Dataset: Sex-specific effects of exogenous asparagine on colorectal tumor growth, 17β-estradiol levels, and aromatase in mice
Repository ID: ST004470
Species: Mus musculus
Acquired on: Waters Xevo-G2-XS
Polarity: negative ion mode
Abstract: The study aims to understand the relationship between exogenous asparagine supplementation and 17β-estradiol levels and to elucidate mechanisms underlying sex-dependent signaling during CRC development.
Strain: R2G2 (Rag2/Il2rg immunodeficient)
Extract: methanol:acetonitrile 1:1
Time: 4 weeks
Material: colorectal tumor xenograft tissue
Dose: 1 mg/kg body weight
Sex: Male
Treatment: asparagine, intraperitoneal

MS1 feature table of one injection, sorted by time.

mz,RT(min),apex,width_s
760.526,2.28,2.8e3,5
920.590,2.28,2.0e3,8
906.616,2.28,2.0e3,7
761.540,2.28,1.4e3,3
809.509,2.28,1.1e3,3
996.608,2.28,8.7e2,5
909.568,2.28,1.3e3,6
935.597,2.28,1.2e3,4
987.614,2.28,8.7e2,2
732.498,2.28,8.4e2,5
890.588,2.29,6.3e3,5
888.576,2.29,5.4e3,5
101.005,2.29,1.5e3,6
436.281,2.29,1.3e3,10
980.594,2.29,1.3e3,7
935.580,2.29,1.1e3,5
734.524,2.29,1.0e3,3
1008.616,2.29,9.9e2,5
258.080,2.29,9.0e2,6
1000.631,2.29,9.0e2,5
128.016,2.29,6.8e3,5
893.595,2.29,4.7e3,3
736.526,2.29,3.9e3,6
281.090,2.29,3.6e3,5
895.597,2.29,2.7e3,3
900.588,2.29,2.3e3,3
722.782,2.29,1.6e3,3
976.614,2.29,1.1e3,5
947.596,2.29,1.1e3,4
1040.644,2.29,8.8e2,4
971.578,2.29,8.5e2,3
997.604,2.29,7.9e2,10
786.559,2.30,5.6e3,5
158.059,2.30,5.1e3,25
895.582,2.30,2.6e3,10
256.234,2.30,2.3e3,13
924.588,2.30,1.6e3,6
933.585,2.30,1.3e3,3
327.231,2.30,1.0e3,12
224.023,2.30,9.8e2,7
